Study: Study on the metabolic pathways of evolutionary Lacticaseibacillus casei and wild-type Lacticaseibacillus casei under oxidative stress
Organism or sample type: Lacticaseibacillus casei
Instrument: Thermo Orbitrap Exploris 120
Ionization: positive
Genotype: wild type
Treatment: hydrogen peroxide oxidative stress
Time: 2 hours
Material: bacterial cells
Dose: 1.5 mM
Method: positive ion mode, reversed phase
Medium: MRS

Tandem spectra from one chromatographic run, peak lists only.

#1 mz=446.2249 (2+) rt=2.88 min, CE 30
m/z | Relative
276.1193 | 100.00
554.3048 | 82.42
625.3421 | 69.24
171.0766 | 62.94
722.3952 | 39.28
497.2838 | 33.94
779.4164 | 31.96
143.0817 | 28.05
361.7010 | 28.05
141.1023 | 25.88
127.0867 | 21.22
155.0816 | 19.85
555.3084 | 18.26
626.3469 | 18.13

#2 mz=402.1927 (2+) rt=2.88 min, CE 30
m/z | Relative
148.0604 | 100.00
472.2403 | 56.93
102.0551 | 48.61
129.1022 | 46.80
130.0500 | 46.80
86.0965 | 45.14
235.0921 | 36.82
229.1547 | 29.30
444.2453 | 24.67
373.1740 | 21.64
185.0921 | 18.74
332.1451 | 16.82
217.0810 | 15.83
258.1442 | 14.34

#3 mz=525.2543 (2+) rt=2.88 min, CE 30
m/z | Relative
155.0816 | 100.00
127.0867 | 98.44
341.2186 | 59.23
824.3887 | 32.79
767.3702 | 31.54
226.1186 | 26.86
583.2837 | 26.73
895.4278 | 24.94
129.1024 | 23.75
670.3150 | 18.97
358.1721 | 18.05
766.3481 | 16.37
825.3950 | 14.97
283.1410 | 14.67

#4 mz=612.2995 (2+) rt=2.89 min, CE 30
m/z | Relative
454.2296 | 100.00
357.1771 | 20.78
286.1399 | 14.55
612.3013 | 10.09
268.1292 | 10.02
426.1985 | 9.56
187.1078 | 9.39
456.2091 | 8.72
256.1293 | 8.27
155.0817 | 6.37
511.2510 | 5.44
455.2327 | 4.98
127.0866 | 4.80
171.0765 | 4.75

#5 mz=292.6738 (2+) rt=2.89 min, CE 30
m/z | Relative
143.1178 | 100.00
86.0964 | 69.58
414.2348 | 39.26
244.1655 | 37.92
207.6208 | 26.37
70.0652 | 23.00
301.1872 | 21.92
129.1022 | 15.19
84.0808 | 14.26
86.0600 | 13.28
171.0763 | 10.92
171.1127 | 10.53
226.1550 | 10.08
147.1128 | 8.93

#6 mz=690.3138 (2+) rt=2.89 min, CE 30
m/z | Relative
187.1077 | 100.00
454.2301 | 77.20
357.1772 | 45.68
448.1988 | 45.61
798.3386 | 42.72
926.3961 | 41.60
628.2697 | 38.57
756.3271 | 38.06
624.2992 | 33.67
626.2865 | 24.04
171.0766 | 23.78
1065.4575 | 23.49
533.2347 | 23.08
895.3896 | 21.17

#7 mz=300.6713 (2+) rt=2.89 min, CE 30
m/z | Relative
143.1179 | 100.00
86.0964 | 78.56
70.0652 | 60.55
183.1492 | 31.59
260.1607 | 24.17
171.0763 | 23.82
430.2298 | 23.02
128.0706 | 18.95
242.1499 | 15.95
129.1022 | 14.10
317.1824 | 12.77
86.0601 | 12.45
155.0814 | 11.70
127.0867 | 10.30

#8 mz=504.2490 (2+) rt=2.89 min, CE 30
m/z | Relative
651.3211 | 100.00
357.1771 | 32.45
197.1034 | 32.06
623.3256 | 31.20
260.1243 | 29.96
652.3242 | 21.95
214.1301 | 21.74
624.3059 | 20.00
374.6906 | 18.64
289.6559 | 18.44
171.0764 | 17.60
241.1294 | 14.45
326.1647 | 12.68
155.0813 | 11.05

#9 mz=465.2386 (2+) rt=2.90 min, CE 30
m/z | Relative
560.2675 | 100.00
257.1245 | 52.69
129.1023 | 50.44
356.1931 | 42.58
186.1236 | 33.37
129.0659 | 32.35
342.2139 | 22.53
561.2715 | 21.22
197.1283 | 20.80
228.0981 | 20.35
101.0709 | 20.18
200.1029 | 19.26
229.1295 | 18.13
280.6378 | 16.24

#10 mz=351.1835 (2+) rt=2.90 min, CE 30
m/z | Relative
143.1178 | 100.00
267.1339 | 87.60
86.0600 | 85.21
86.0964 | 82.76
266.1295 | 80.18
531.2521 | 60.11
418.2042 | 57.13
129.1022 | 21.35
315.1540 | 20.03
147.0762 | 19.42
266.6323 | 16.97
84.0807 | 15.83
532.2612 | 14.42
171.0757 | 12.57

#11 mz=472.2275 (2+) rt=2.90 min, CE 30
m/z | Relative
572.3040 | 100.00
129.1023 | 74.85
101.0710 | 73.88
283.1765 | 72.90
155.0814 | 71.19
301.1506 | 62.26
244.1293 | 54.20
173.0557 | 54.15
302.1538 | 53.08
286.6558 | 49.51
226.1189 | 48.51
129.0658 | 40.50
127.0866 | 37.57
186.1237 | 31.79

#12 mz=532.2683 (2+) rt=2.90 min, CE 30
m/z | Relative
554.3044 | 100.00
361.7007 | 91.94
722.3943 | 87.84
779.4153 | 65.87
625.3411 | 53.17
171.0763 | 51.86
892.4628 | 45.90
497.2833 | 44.70
446.7353 | 44.17
172.0712 | 28.30
362.2021 | 25.15
143.0815 | 24.28
723.3980 | 23.80
127.0503 | 22.67

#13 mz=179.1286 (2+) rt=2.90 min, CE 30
m/z | Relative
70.0652 | 100.00
84.0808 | 47.85
129.1022 | 38.33
86.0964 | 36.60
179.1287 | 11.74
260.1971 | 11.06
147.1131 | 8.04
69.0700 | 7.63
243.1710 | 6.25
132.1017 | 5.04
226.1551 | 4.54
99.5837 | 4.21
101.1073 | 4.04
156.1260 | 3.91

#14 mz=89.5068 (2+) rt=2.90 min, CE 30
m/z | Relative
77.9988 | 100.00
87.0040 | 83.40
113.9636 | 51.76
44.0495 | 23.63
42.0338 | 16.72
89.5068 | 12.48
82.9967 | 9.69
131.9740 | 8.17
68.9934 | 7.45
98.5121 | 5.53
78.5003 | 4.14
87.5052 | 3.28

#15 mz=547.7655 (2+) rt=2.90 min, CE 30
m/z | Relative
780.3637 | 100.00
513.2418 | 37.11
781.3658 | 27.29
343.1726 | 26.10
752.3660 | 19.89
315.1706 | 19.85
305.6508 | 19.59
147.0763 | 18.59
582.2891 | 16.44
920.4570 | 16.17
390.6857 | 14.01
485.2390 | 13.46
169.0969 | 12.07
610.2935 | 11.94

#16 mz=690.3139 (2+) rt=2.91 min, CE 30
m/z | Relative
187.1077 | 100.00
454.2294 | 56.64
455.2330 | 35.89
357.1774 | 30.93
448.6998 | 29.57
927.4002 | 27.56
798.3395 | 24.34
799.3379 | 24.28
757.3297 | 24.15
171.0766 | 23.43
628.2697 | 22.95
756.3306 | 20.67
1194.5183 | 20.12
1066.4612 | 19.59

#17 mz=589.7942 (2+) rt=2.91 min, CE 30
m/z | Relative
809.4152 | 100.00
752.3929 | 67.14
226.1186 | 42.77
810.4180 | 39.92
511.2883 | 33.35
753.3955 | 26.73
568.3105 | 23.05
920.4482 | 22.56
518.2602 | 21.29
259.1400 | 18.54
414.2343 | 12.78
509.2516 | 12.67
517.7679 | 12.11
655.3419 | 12.10

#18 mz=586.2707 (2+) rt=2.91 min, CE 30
m/z | Relative
187.1077 | 100.00
985.4337 | 41.38
900.4159 | 38.50
155.0815 | 35.25
244.1292 | 33.47
127.0866 | 25.73
957.4384 | 25.39
928.4109 | 22.61
760.3226 | 18.53
986.4380 | 17.37
901.4193 | 12.48
958.4374 | 7.76
188.1111 | 7.24
929.4189 | 6.99

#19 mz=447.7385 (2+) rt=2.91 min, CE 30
m/z | Relative
555.3066 | 100.00
626.3446 | 79.00
171.0763 | 76.95
554.3042 | 71.83
277.1222 | 65.33
780.4180 | 51.76
143.0815 | 46.07
625.3419 | 45.07
276.1190 | 44.34
723.3961 | 42.21
498.2858 | 40.31
141.1022 | 39.77
362.2027 | 38.72
497.2832 | 34.01

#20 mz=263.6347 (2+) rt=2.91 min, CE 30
m/z | Relative
84.0444 | 100.00
227.1137 | 47.95
110.0712 | 44.95
86.0964 | 28.39
397.2194 | 11.88
308.1715 | 8.95
141.0658 | 8.36
340.1981 | 7.36
209.1033 | 7.20
251.1500 | 7.04
290.1608 | 6.88
102.0550 | 6.79
90.0550 | 5.54
166.0611 | 5.37

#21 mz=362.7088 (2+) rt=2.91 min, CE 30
m/z | Relative
143.1178 | 100.00
554.3042 | 93.80
400.2303 | 39.79
249.1451 | 29.83
127.0865 | 25.66
555.3070 | 24.23
171.1127 | 23.02
329.1931 | 17.20
497.2829 | 15.45
155.0815 | 15.32
537.2792 | 10.38
255.1452 | 8.95
312.1666 | 8.70
332.1821 | 8.18

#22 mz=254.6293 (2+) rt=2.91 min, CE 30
m/z | Relative
84.0444 | 100.00
110.0712 | 54.88
227.1137 | 42.36
86.0964 | 24.69
141.0658 | 7.32
209.1029 | 6.69
308.1718 | 6.46
143.1178 | 6.01
251.1502 | 5.67
290.1615 | 5.62
166.0614 | 5.32
90.0548 | 5.21
340.1985 | 5.16
397.2196 | 4.87

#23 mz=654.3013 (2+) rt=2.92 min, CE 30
m/z | Relative
357.1771 | 100.00
951.4295 | 94.53
1122.5181 | 88.82
260.1242 | 51.07
952.4265 | 40.38
624.2996 | 37.60
1123.5221 | 36.60
169.0608 | 34.35
186.0875 | 33.15
514.2361 | 32.86
923.4348 | 32.71
766.3522 | 26.56
171.0765 | 22.90
794.3689 | 22.88

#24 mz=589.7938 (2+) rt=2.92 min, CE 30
m/z | Relative
809.4149 | 100.00
752.3921 | 75.20
226.1181 | 38.96
518.2606 | 37.01
810.4214 | 36.52
568.3091 | 31.69
511.2891 | 30.86
753.3973 | 27.64
920.4486 | 23.00
259.1404 | 16.55
938.4634 | 15.30
127.0866 | 14.97
414.2365 | 14.54
509.2500 | 12.89

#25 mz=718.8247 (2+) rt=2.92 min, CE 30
m/z | Relative
511.2518 | 100.00
244.1293 | 99.18
414.1972 | 55.95
628.2715 | 51.33
681.3179 | 48.79
756.3264 | 47.64
926.3894 | 45.93
798.3436 | 41.10
1065.4631 | 40.60
1193.5098 | 35.44
533.2349 | 33.00
448.1991 | 32.70
728.3303 | 32.38
1023.4540 | 28.68

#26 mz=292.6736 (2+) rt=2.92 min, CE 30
m/z | Relative
143.1178 | 100.00
86.0964 | 62.01
414.2344 | 38.26
244.1655 | 31.93
207.6208 | 24.62
301.1873 | 22.83
70.0651 | 15.58
86.0600 | 14.72
171.0761 | 11.41
84.0807 | 11.13
129.1021 | 10.34
147.1128 | 9.45
171.1129 | 9.00
72.0808 | 8.35

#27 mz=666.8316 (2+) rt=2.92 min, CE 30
m/z | Relative
809.4156 | 100.00
752.3935 | 62.94
1034.5261 | 39.48
511.2875 | 38.43
155.0815 | 37.72
810.4179 | 31.45
1178.5811 | 28.81
568.3104 | 27.56
517.7672 | 24.98
1091.5493 | 21.08
414.2345 | 20.45
920.4457 | 19.79
226.1188 | 17.86
1035.5288 | 16.41

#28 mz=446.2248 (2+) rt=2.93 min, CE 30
m/z | Relative
554.3046 | 100.00
625.3403 | 77.59
171.0764 | 69.82
277.1224 | 52.20
497.2832 | 46.73
276.1194 | 41.60
779.4169 | 35.79
143.0816 | 35.13
722.3951 | 32.91
361.7017 | 31.05
141.1021 | 31.01
626.3440 | 25.59
555.3083 | 24.65
169.0969 | 22.08

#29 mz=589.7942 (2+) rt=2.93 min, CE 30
m/z | Relative
809.4149 | 100.00
752.3940 | 67.43
810.4186 | 39.43
518.2595 | 33.98
511.2880 | 33.72
226.1184 | 29.08
568.3096 | 27.00
753.3979 | 22.56
920.4452 | 20.00
155.0815 | 19.23
938.4539 | 19.21
414.2356 | 17.00
127.0866 | 16.04
227.1020 | 15.66

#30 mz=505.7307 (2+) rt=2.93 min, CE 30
m/z | Relative
244.1291 | 100.00
155.0814 | 29.81
639.2724 | 19.68
245.1321 | 12.61
127.0867 | 11.35
454.1929 | 11.27
339.1675 | 10.96
528.2416 | 9.60
147.0761 | 8.24
467.2224 | 8.24
767.3307 | 7.51
226.1187 | 7.28
268.1291 | 6.60
242.1136 | 6.18

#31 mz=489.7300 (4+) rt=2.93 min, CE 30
m/z | Relative
426.2092 | 100.00
329.1935 | 98.93
599.2658 | 97.27
684.3012 | 87.60
412.2300 | 80.03
684.8002 | 62.89
476.2291 | 62.65
670.3031 | 57.37
599.7656 | 47.61
214.1300 | 42.99
598.2573 | 38.06
380.1953 | 37.30
726.8475 | 33.94
600.2721 | 32.52

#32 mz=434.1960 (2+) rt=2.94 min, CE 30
m/z | Relative
438.1980 | 100.00
159.0764 | 56.59
511.2510 | 41.09
141.0659 | 34.94
171.0763 | 27.49
187.0712 | 24.87
268.1292 | 23.86
244.1291 | 21.74
414.1990 | 21.64
439.2005 | 18.68
102.0549 | 17.75
155.0815 | 13.78
301.1517 | 9.61
624.2621 | 9.56

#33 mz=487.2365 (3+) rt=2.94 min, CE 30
m/z | Relative
317.1455 | 100.00
554.3048 | 70.02
171.0763 | 38.09
566.2321 | 28.30
497.2832 | 27.34
495.1930 | 24.49
242.1140 | 23.99
894.4788 | 19.69
653.3735 | 19.46
781.4321 | 16.82
555.3090 | 16.74
736.3046 | 14.99
400.2296 | 14.26
245.1128 | 13.90

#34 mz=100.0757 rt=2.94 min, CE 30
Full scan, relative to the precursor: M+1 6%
m/z | Relative
100.0756 | 100.00
100.0397 | 0.78

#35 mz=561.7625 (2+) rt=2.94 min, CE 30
m/z | Relative
766.3487 | 100.00
357.1769 | 42.82
260.1242 | 30.69
767.3505 | 29.15
329.1566 | 23.66
738.3538 | 17.38
624.2993 | 16.65
298.6428 | 13.28
171.0766 | 13.22
499.2228 | 13.10
432.2039 | 11.15
268.1293 | 10.13
596.2770 | 10.01
383.6781 | 9.78

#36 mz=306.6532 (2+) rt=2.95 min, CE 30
m/z | Relative
129.1022 | 100.00
86.0600 | 83.20
143.1179 | 78.22
70.0651 | 69.38
86.0964 | 66.65
442.2406 | 58.40
221.6239 | 52.83
171.0764 | 39.31
286.1396 | 35.60
72.0808 | 35.33
189.0870 | 34.11
329.1928 | 29.17
127.0864 | 19.84
272.1721 | 17.05

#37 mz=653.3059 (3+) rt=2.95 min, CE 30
m/z | Relative
631.6385 | 100.00
631.3049 | 76.71
631.9731 | 66.26
653.2977 | 33.94
426.2095 | 32.32
647.8289 | 23.90
733.8536 | 19.87
734.3560 | 19.62
598.2590 | 18.91
632.3049 | 18.02
625.9638 | 14.62
648.3298 | 14.34
599.2624 | 12.72
625.6276 | 12.23

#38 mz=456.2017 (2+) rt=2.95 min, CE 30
m/z | Relative
286.1396 | 100.00
189.0869 | 57.37
127.0865 | 48.36
155.0814 | 43.73
171.0764 | 41.28
187.1079 | 30.83
244.1287 | 17.19
626.2599 | 13.09
268.1288 | 12.59
343.1606 | 10.26
129.1023 | 9.94
110.0714 | 7.29
505.2370 | 6.21
562.2625 | 5.80

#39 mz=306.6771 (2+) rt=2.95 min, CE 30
m/z | Relative
143.1179 | 100.00
129.1022 | 92.48
86.0600 | 89.65
86.0964 | 76.90
442.2406 | 75.93
221.6240 | 72.27
70.0652 | 57.13
329.1933 | 38.55
171.0763 | 37.79
286.1395 | 33.40
72.0808 | 31.52
159.0917 | 30.49
189.0870 | 27.15
272.1722 | 19.34

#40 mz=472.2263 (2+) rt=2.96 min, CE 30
m/z | Relative
572.3042 | 100.00
129.1021 | 72.56
244.1294 | 64.75
101.0709 | 63.72
155.0814 | 62.84
129.0659 | 51.86
187.1077 | 50.68
283.1759 | 42.82
127.0866 | 41.87
173.0555 | 38.84
244.0934 | 32.01
573.3079 | 26.17
286.6555 | 25.20
145.0970 | 23.65

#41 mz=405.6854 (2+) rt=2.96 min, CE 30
m/z | Relative
438.1983 | 100.00
159.0764 | 96.39
187.1076 | 76.95
454.2311 | 76.17
141.0659 | 69.87
171.0764 | 49.00
187.0724 | 39.45
86.0600 | 34.42
268.1290 | 30.47
357.1786 | 29.59
102.0550 | 29.32
155.0816 | 20.28
86.0964 | 19.65
439.2004 | 19.62

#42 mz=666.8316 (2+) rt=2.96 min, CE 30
m/z | Relative
809.4155 | 100.00
810.4167 | 89.45
155.0816 | 71.39
752.3938 | 68.70
753.3983 | 59.57
518.2642 | 56.69
1035.5206 | 56.54
511.2876 | 55.47
1179.5795 | 51.81
568.3116 | 43.16
1092.5470 | 33.91
224.1031 | 33.67
921.4528 | 29.59
1036.5227 | 27.81

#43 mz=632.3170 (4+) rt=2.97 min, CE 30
m/z | Relative
675.8599 | 100.00
761.3947 | 93.55
760.8945 | 90.72
676.3609 | 65.19
627.3340 | 52.20
539.9492 | 35.82
704.3681 | 34.94
761.8948 | 32.28
1253.6604 | 30.25
730.3832 | 29.49
908.4091 | 28.22
627.8349 | 27.61
540.2849 | 27.54
676.8618 | 25.05

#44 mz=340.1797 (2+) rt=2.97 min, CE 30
m/z | Relative
436.2301 | 100.00
110.0713 | 95.80
323.1463 | 92.58
244.1291 | 85.79
266.1247 | 82.96
147.0764 | 79.59
408.2353 | 67.87
86.0964 | 54.59
227.1024 | 51.27
305.1354 | 37.28
130.0499 | 25.98
155.0927 | 23.54
84.0444 | 21.59
249.0980 | 20.89

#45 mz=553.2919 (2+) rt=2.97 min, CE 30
m/z | Relative
821.4269 | 100.00
764.4045 | 76.71
667.3525 | 64.89
129.1023 | 62.26
382.7063 | 52.83
822.4277 | 36.69
157.0970 | 22.51
765.4088 | 21.34
383.2076 | 18.23
466.2422 | 18.20
668.3562 | 18.12
497.2822 | 16.44
878.4450 | 15.67
932.4619 | 15.49

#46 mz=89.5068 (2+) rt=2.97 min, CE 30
m/z | Relative
77.9987 | 100.00
87.0040 | 89.55
113.9637 | 42.43
44.0495 | 34.11
42.0338 | 11.97
131.9743 | 11.30
89.5066 | 10.84
87.5053 | 6.73
68.9936 | 6.60
82.9965 | 6.25
78.5003 | 4.95
98.5122 | 4.77

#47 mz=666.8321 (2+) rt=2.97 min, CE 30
m/z | Relative
809.4148 | 100.00
752.3929 | 90.87
155.0816 | 90.53
810.4188 | 83.54
1035.5189 | 67.14
511.2874 | 61.13
1179.5732 | 57.23
518.2607 | 55.13
753.3992 | 52.69
1092.5355 | 40.87
938.4628 | 40.65
568.3076 | 35.25
512.2914 | 30.20
224.1032 | 29.37

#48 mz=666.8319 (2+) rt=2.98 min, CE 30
m/z | Relative
809.4155 | 100.00
752.3955 | 74.37
155.0815 | 65.92
511.2868 | 48.39
810.4206 | 38.28
1035.5165 | 32.71
518.2598 | 32.64
1179.5704 | 28.91
568.3094 | 28.05
753.3962 | 24.21
1092.5413 | 23.67
1178.5911 | 22.46
242.1122 | 21.90
414.2345 | 20.76

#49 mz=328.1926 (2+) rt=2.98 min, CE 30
m/z | Relative
86.0964 | 100.00
414.2347 | 73.97
244.1655 | 35.55
301.1872 | 18.31
584.3395 | 18.15
415.2382 | 14.50
70.0652 | 13.51
129.0659 | 9.32
226.1548 | 9.27
129.1021 | 8.87
101.0709 | 8.52
86.0601 | 7.95
171.0762 | 7.56
84.0808 | 6.00

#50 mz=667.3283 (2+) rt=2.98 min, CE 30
m/z | Relative
809.4161 | 100.00
752.3942 | 68.36
155.0816 | 62.84
511.2881 | 47.14
810.4182 | 35.06
1179.5685 | 34.52
1035.5157 | 33.25
568.3093 | 33.13
753.3967 | 26.49
518.2603 | 26.27
1092.5377 | 24.45
414.2361 | 24.38
920.4465 | 22.61
224.1031 | 21.80

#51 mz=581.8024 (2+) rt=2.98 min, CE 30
m/z | Relative
878.4482 | 100.00
129.1023 | 84.81
724.3740 | 72.66
411.2170 | 67.82
821.4265 | 63.82
879.4495 | 35.45
822.4280 | 25.07
411.7185 | 23.40
725.3770 | 21.33
362.6900 | 21.28
157.0973 | 21.14
611.3254 | 20.79
494.7519 | 16.52
989.4752 | 14.50

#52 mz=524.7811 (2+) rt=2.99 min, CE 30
m/z | Relative
821.4268 | 100.00
667.3529 | 53.27
822.4290 | 36.79
117.1023 | 31.71
382.7060 | 31.25
764.4046 | 20.72
228.1345 | 20.30
127.0866 | 19.27
341.2188 | 18.30
211.1076 | 18.08
110.0713 | 14.20
668.3550 | 13.42
155.0815 | 11.74
554.3038 | 11.40

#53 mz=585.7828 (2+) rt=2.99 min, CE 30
m/z | Relative
492.7321 | 100.00
407.6972 | 54.10
159.1127 | 47.27
570.2994 | 44.85
493.2335 | 39.65
920.4595 | 25.05
460.7323 | 23.96
375.6982 | 20.91
171.0766 | 18.79
408.1971 | 18.66
513.2769 | 16.33
984.4546 | 13.65
436.2078 | 13.23
807.4120 | 11.60

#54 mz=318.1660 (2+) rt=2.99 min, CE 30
m/z | Relative
120.0808 | 100.00
177.1023 | 97.51
86.0964 | 52.59
159.0764 | 51.81
70.0652 | 33.98
260.1607 | 25.90
141.0659 | 25.20
187.0712 | 24.44
171.0765 | 24.17
242.1500 | 22.24
86.0600 | 21.20
430.2304 | 20.64
132.1021 | 18.23
128.0708 | 16.82

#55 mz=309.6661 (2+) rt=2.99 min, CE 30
m/z | Relative
120.0808 | 100.00
177.1022 | 97.71
414.2349 | 43.07
244.1655 | 36.40
301.1872 | 25.66
70.0652 | 20.53
129.1022 | 18.30
86.0965 | 18.08
207.6208 | 16.75
84.0807 | 15.20
86.0600 | 14.75
171.0765 | 11.38
226.1549 | 10.78
147.1131 | 10.20

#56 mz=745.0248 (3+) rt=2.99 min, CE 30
m/z | Relative
954.4542 | 100.00
187.0714 | 85.30
784.3849 | 80.52
159.0766 | 65.82
526.2566 | 54.74
955.4557 | 45.24
944.9654 | 45.19
1181.5559 | 43.65
687.3317 | 41.48
944.4638 | 39.84
837.4208 | 37.30
785.3863 | 35.45
841.4059 | 33.42
1108.5276 | 31.69

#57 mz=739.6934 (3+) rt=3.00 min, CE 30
m/z | Relative
938.4580 | 100.00
768.3887 | 67.43
518.2589 | 65.19
187.0714 | 59.28
939.4591 | 53.86
936.9667 | 51.81
936.4653 | 49.10
159.0764 | 46.92
965.4789 | 38.23
671.3367 | 35.33
518.7607 | 34.67
825.4090 | 31.71
1181.5579 | 30.96
964.9750 | 27.95

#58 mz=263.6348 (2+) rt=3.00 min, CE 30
m/z | Relative
84.0444 | 100.00
110.0713 | 81.79
86.0964 | 78.86
227.1139 | 74.56
130.0499 | 53.12
157.1336 | 43.07
196.6001 | 41.99
244.1659 | 35.03
70.0652 | 26.37
96.0444 | 23.57
90.0548 | 20.70
341.2191 | 18.44
232.1188 | 16.96
340.1974 | 15.76

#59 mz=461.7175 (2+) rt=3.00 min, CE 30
m/z | Relative
535.2508 | 100.00
511.2514 | 64.79
679.3044 | 60.11
244.1293 | 52.69
268.1293 | 45.07
414.1977 | 43.14
155.0818 | 43.04
127.0867 | 38.40
661.2937 | 34.30
171.0767 | 22.34
536.2543 | 21.96
169.0970 | 21.74
242.1145 | 19.58
680.3080 | 17.82

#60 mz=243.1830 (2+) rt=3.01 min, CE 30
m/z | Relative
193.1384 | 100.00
102.0914 | 39.23
345.2385 | 34.23
202.1075 | 25.32
243.1830 | 24.17
123.1168 | 22.33
193.6401 | 20.75
302.1963 | 14.60
85.0648 | 14.56
173.1229 | 11.96
57.0699 | 10.78
164.6095 | 8.54
62.0601 | 8.17
215.1517 | 7.80
